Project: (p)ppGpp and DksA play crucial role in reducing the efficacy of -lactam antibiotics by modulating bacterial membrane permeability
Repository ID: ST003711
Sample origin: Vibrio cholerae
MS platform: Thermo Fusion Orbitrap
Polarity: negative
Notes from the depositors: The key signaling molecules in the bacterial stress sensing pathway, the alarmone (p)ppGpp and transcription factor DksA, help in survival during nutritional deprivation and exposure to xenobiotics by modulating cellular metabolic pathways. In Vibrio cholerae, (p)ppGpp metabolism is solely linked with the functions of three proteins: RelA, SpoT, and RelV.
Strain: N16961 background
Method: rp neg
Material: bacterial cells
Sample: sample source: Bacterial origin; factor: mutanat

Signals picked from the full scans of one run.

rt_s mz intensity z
627 468.9923 5.8e3 -
627 882.4811 5.5e3 -
629 321.1530 1.3e4 -
629 437.0034 7.5e3 -
629 207.1026 7.0e3 -
629 772.5140 5.7e3 -
629 497.0239 5.2e3 -
629 852.4944 5.2e3 -
629 90.9955 5.1e3 -
631 511.3043 3.0e4 -
631 377.2730 2.1e4 -
631 676.4927 1.9e4 1
631 759.5185 1.8e4 -
631 218.9885 1.0e4 -
631 267.0063 7.3e3 -
631 229.1082 7.3e3 -
631 465.0178 6.8e3 -
631 137.0355 6.6e3 -
631 399.0262 6.3e3 -
631 392.9972 6.3e3 -
631 445.0113 6.2e3 -
631 466.9960 5.1e3 -
632 313.2384 2.3e4 -
632 295.2280 1.5e4 -
632 91.0137 9.7e3 -
632 386.9899 9.5e3 -
632 620.4384 8.2e3 -
632 643.4348 7.1e3 -
632 388.9856 7.0e3 -
632 531.0264 6.5e3 -
632 301.0120 6.4e3 -
632 202.9937 6.2e3 -
632 487.0004 5.9e3 -
632 449.0053 5.6e3 -
632 314.9881 5.6e3 -
634 435.0072 8.5e3 -
634 447.0272 7.8e3 -
634 317.0028 7.3e3 -
634 339.0084 6.8e3 -
634 381.2470 6.6e3 -
634 597.0178 6.5e3 -
634 378.9185 6.0e3 -
634 426.9822 6.0e3 -
634 329.0036 5.7e3 -
634 463.0218 5.5e3 -
634 347.0137 5.0e3 -
636 702.4721 3.4e4 1
636 442.1666 2.0e4 -
636 223.0200 1.9e4 -
636 245.0018 1.3e4 -
636 351.0087 1.2e4 -
636 288.9920 1.1e4 -
636 143.0712 7.9e3 -
636 354.9835 7.6e3 -
636 501.0355 7.4e3 -
636 513.0179 6.7e3 -
636 815.5024 6.6e3 -
636 675.0077 6.3e3 -
636 242.9863 6.2e3 -
636 734.5061 6.1e3 -
636 743.4875 5.8e3 -
636 516.9924 5.6e3 -
638 338.9886 9.2e3 -
638 175.9594 7.1e3 -
638 159.0661 6.5e3 -
638 103.0035 5.9e3 -
638 128.9967 5.2e3 -
640 99.0086 6.1e3 -
641 762.4392 1.1e4 -
641 470.1975 9.8e3 -
641 218.9885 9.2e3 -
641 173.0030 7.9e3 -
641 91.0139 7.2e3 -
641 170.8332 5.4e3 -
643 515.1311 1.5e4 -
643 441.1267 1.3e4 -
643 153.8684 8.9e3 -
643 90.9935 6.7e3 -
643 311.3983 5.9e3 -
645 369.1273 2.7e4 -
645 645.3267 2.5e4 1
645 183.0116 2.5e4 -
645 343.1562 2.2e4 -
645 309.7181 1.8e4 -
645 312.6297 1.6e4 -
645 77.9175 1.4e4 -
645 310.8458 9.7e3 -
645 425.1490 9.6e3 -
645 313.6448 6.0e3 -
645 431.5578 6.0e3 -
645 248.9220 5.3e3 -
645 136.8915 5.1e3 -
647 421.1878 2.1e4 -
647 623.3445 1.4e4 -
647 371.1244 9.5e3 -
647 335.1691 7.0e3 -
647 325.0093 5.8e3 -
648 321.2102 1.4e4 -
650 299.2596 2.6e4 -
650 311.2312 1.5e4 -
650 361.0101 6.1e3 -
652 619.4348 2.1e4 -
652 327.1638 9.8e3 -
652 617.4192 9.3e3 -
652 341.1793 8.0e3 -
652 342.9998 7.0e3 -
652 383.3531 7.0e3 -
652 337.1514 6.2e3 -
652 230.9864 6.0e3 -
652 285.0168 4.8e3 -
654 674.4765 3.0e4 1
654 662.4784 2.1e4 1
654 751.4884 1.8e4 1
654 775.5505 1.7e4 -
654 746.4539 1.6e4 -
654 341.2699 1.5e4 -
654 733.5031 1.2e4 -
654 407.2207 8.6e3 -
654 502.9947 8.6e3 -
654 131.0348 8.3e3 -
654 605.0041 7.3e3 -
654 581.0057 7.1e3 -
654 274.9961 7.1e3 -
654 540.9917 6.8e3 -
654 788.4180 6.6e3 -
654 499.0200 6.1e3 -
654 633.0356 5.7e3 -
654 481.0297 5.6e3 -
654 429.0168 5.6e3 -
654 420.2507 5.6e3 -
654 800.4558 5.2e3 -
654 579.0076 5.2e3 -
654 415.0211 5.1e3 -
656 784.5122 2.8e4 1
656 251.0927 1.5e4 -
656 337.0296 1.4e4 -
656 785.4589 1.2e4 -
656 218.9886 1.1e4 -
656 204.9930 9.3e3 -
656 760.5217 9.2e3 -
656 451.0019 8.8e3 -
656 535.0012 7.6e3 -
656 208.9843 7.2e3 -
656 310.9316 7.2e3 -
656 465.0177 7.1e3 -
656 367.0032 7.0e3 -
656 269.0019 6.9e3 -
656 892.4550 6.7e3 -
656 810.5269 6.6e3 -
656 563.0326 6.3e3 -
656 547.0209 6.2e3 -
656 497.0047 6.1e3 -
656 231.0060 6.1e3 -
656 236.9957 6.0e3 -
656 92.0076 5.8e3 -
656 205.0294 5.7e3 -
656 127.0147 5.7e3 -
656 183.0074 5.5e3 -
656 427.0010 5.4e3 -
656 470.9887 5.1e3 -
656 547.0015 4.9e3 -
656 852.4981 4.7e3 -
657 309.2439 2.1e4 -
657 689.4407 1.9e4 1
657 389.2101 1.1e4 -
657 300.9920 1.1e4 -
657 598.5166 1.0e4 -
657 581.5265 9.1e3 -
657 581.0230 7.7e3 -
657 420.9917 7.5e3 -
657 468.9920 7.0e3 -
657 464.9981 7.0e3 -
657 651.0264 7.0e3 -
657 356.9791 6.7e3 -
657 563.0153 6.3e3 -
657 290.9876 5.2e3 -
657 401.0417 4.8e3 -
657 413.0049 4.5e3 -
659 796.4366 1.1e4 1
659 367.0199 9.6e3 -
659 510.2920 6.8e3 -
659 583.0023 6.6e3 -
659 329.0035 6.2e3 -
659 718.4200 6.0e3 -
659 392.9974 6.0e3 -
659 295.0014 5.1e3 -
661 305.0233 1.7e4 -
661 723.4573 9.0e3 -
661 734.5065 5.8e3 -
663 529.3054 3.1e4 -
663 321.2207 1.9e4 -
663 77.1402 1.3e4 -
663 356.9989 6.2e3 -
664 986.6540 2.0e4 1
664 573.3317 1.1e4 -
664 293.2400 9.7e3 -
664 91.0141 8.7e3 -
664 325.5315 7.2e3 -
664 306.9827 4.1e3 -
666 325.1097 3.2e4 -
666 295.2277 3.2e4 -
666 323.6292 2.5e4 -
666 326.7509 2.5e4 -
666 323.6348 1.4e4 -
666 326.7452 1.4e4 -
666 136.8915 1.1e4 -
666 137.0355 6.1e3 -
666 185.0067 5.2e3 -
666 79.5153 5.0e3 -
668 455.1422 1.4e4 -
668 81.4214 1.3e4 -
668 673.3578 1.2e4 -
668 651.3765 8.3e3 -
668 257.0019 4.8e3 -
670 134.8945 3.2e4 -
670 383.1427 1.8e4 -
670 341.1794 1.3e4 -
670 153.8685 9.9e3 -
670 324.8423 9.0e3 -
670 385.1399 8.8e3 -
670 409.0109 5.0e3 -
670 72.9929 4.9e3 -
671 325.2524 2.4e4 -
671 410.1620 2.2e4 -
671 325.1230 1.6e4 -
671 666.0603 1.1e4 -
671 165.0192 6.9e3 -
671 170.8331 4.6e3 -
673 369.2201 3.3e4 -
673 338.1882 1.9e4 -
673 439.1647 1.0e4 -
673 227.0113 8.8e3 -
673 242.9862 8.3e3 -
675 758.4967 1.7e4 -
675 644.4386 7.2e3 -
677 657.4501 2.0e4 -
677 435.2107 1.6e4 -
677 218.9885 1.2e4 -
677 419.0323 1.0e4 -
677 485.0043 9.7e3 -
677 483.0083 9.3e3 -
677 501.0356 8.8e3 -
677 735.4823 8.6e3 -
677 389.0051 8.1e3 -
677 399.0092 6.8e3 -
677 347.0136 6.0e3 -
677 204.9894 5.3e3 -
677 613.0123 5.0e3 -
677 819.4128 4.6e3 -
679 796.5112 1.7e4 1
679 761.4587 1.5e4 -
679 191.0137 1.3e4 -
679 336.9935 1.0e4 -
679 415.0010 9.0e3 -
679 351.2003 8.6e3 -
679 572.9981 8.4e3 -
679 382.9948 8.2e3 -
679 687.4974 8.1e3 -
679 288.9919 7.6e3 -
679 344.9792 7.0e3 -
679 513.0182 6.9e3 -
679 339.0070 6.6e3 -
679 464.9982 6.6e3 -
679 255.0063 6.5e3 -
679 231.0060 6.2e3 -
679 567.0073 6.1e3 -
679 348.9928 6.1e3 -
679 220.9843 5.9e3 -
679 454.9945 5.7e3 -
679 655.0017 5.6e3 -
679 235.0000 5.6e3 -
680 702.4331 2.6e4 -
680 643.4346 1.9e4 -
680 777.5962 1.6e4 1
680 676.4563 1.6e4 -
680 387.0262 1.4e4 -
680 228.9906 1.4e4 -
680 283.0014 1.2e4 -
680 268.9857 1.2e4 -
680 303.0074 1.0e4 -
680 505.3324 1.0e4 -
680 726.4328 9.8e3 -
680 850.4828 9.2e3 -
680 451.0386 8.5e3 -
680 601.0295 8.5e3 -
680 287.0125 8.3e3 -
680 272.9969 7.8e3 -
680 152.9968 7.8e3 -
680 317.0028 7.2e3 -
680 597.0176 7.0e3 -
680 420.9918 6.9e3 -
680 388.9855 6.8e3 -
680 531.0088 6.7e3 -
680 253.0106 6.6e3 -
680 371.0148 6.6e3 -
680 380.9989 6.5e3 -
680 540.9919 6.5e3 -
680 599.0138 6.3e3 -
680 669.0169 6.2e3 -
680 399.0264 5.6e3 -
680 324.9895 5.5e3 -
680 290.9875 5.5e3 -
680 237.0356 4.9e3 -
680 518.9893 4.7e3 -
682 307.1950 1.7e4 -
682 703.5117 1.4e4 -
682 369.0354 1.1e4 -
682 499.0200 8.7e3 -
682 365.0041 8.6e3 -
682 547.0209 8.0e3 -
682 333.0182 7.5e3 -
682 515.0145 7.3e3 -
682 565.0113 7.0e3 -
682 314.9882 6.8e3 -
682 633.0355 6.8e3 -
682 426.9823 6.4e3 -
682 90.9949 6.4e3 -
682 533.0421 6.2e3 -
682 502.9949 6.1e3 -
682 463.0218 6.1e3 -
682 145.0869 6.1e3 -
682 529.0113 5.9e3 -
682 375.0063 5.9e3 -
682 157.0505 5.6e3 -
682 581.0233 5.5e3 -
682 583.0018 5.4e3 -
682 545.0420 5.3e3 -
682 479.0141 5.3e3 -
682 154.9924 4.6e3 -
684 409.2362 2.7e4 -
684 271.0013 1.2e4 -
684 674.4764 1.1e4 -
684 233.0044 8.5e3 -
684 269.2124 7.6e3 -
684 663.4246 7.4e3 -
684 583.0388 7.3e3 -
684 605.0045 7.0e3 -
684 246.9812 6.7e3 -
684 549.0168 6.7e3 -
684 499.0025 6.4e3 -
684 413.0049 5.9e3 -
684 433.0483 5.7e3 -
684 563.0326 5.6e3 -
684 429.0167 5.5e3 -
684 579.0271 5.2e3 -
684 465.3048 4.1e3 -
686 637.0107 6.6e3 -
686 481.0121 6.6e3 -
686 533.0051 6.5e3 -
686 431.0323 5.2e3 -
686 267.0100 4.7e3 -
687 255.0263 1.1e4 -
687 383.0149 7.9e3 -
687 584.9978 6.1e3 -
687 186.9987 6.1e3 -
687 623.5375 5.7e3 -
689 339.2800 1.5e4 -
689 417.0168 8.1e3 -
689 551.2602 8.0e3 -
689 236.9957 6.6e3 -
689 391.6523 3.8e3 -
691 692.5036 1.1e4 -
691 547.0018 6.0e3 -
691 563.0149 5.4e3 -
693 339.1216 1.8e4 -
693 242.9863 6.4e3 -
693 285.0169 6.1e3 -
695 704.4875 2.7e4 1
695 218.9885 1.1e4 -
695 339.1352 1.1e4 -
695 337.5433 1.0e4 -
695 453.1804 1.0e4 -
695 340.8692 9.4e3 -
695 103.0035 7.1e3 -
695 324.9900 6.4e3 -
696 339.2762 2.1e4 -
696 272.9806 8.5e3 -
696 331.0024 7.3e3 -
696 356.9794 6.4e3 -
696 117.1079 6.1e3 -
696 274.9926 5.2e3 -
698 339.1267 1.8e4 -
698 240.9743 6.7e3 -
698 508.9854 5.5e3 -
698 178.9936 5.3e3 -
698 400.9855 4.5e3 -
700 212.9956 1.2e4 -
700 574.4227 1.1e4 -
700 663.4706 9.7e3 -
700 433.0116 9.5e3 -
700 269.0020 7.8e3 -
700 269.0056 7.2e3 -
700 356.9988 6.9e3 -
700 531.0262 6.1e3 -
702 367.2313 2.5e4 -
702 424.1779 1.8e4 -
702 475.1749 1.6e4 -
702 159.0074 1.5e4 -
702 294.9824 1.4e4 -
702 94.9948 1.3e4 -
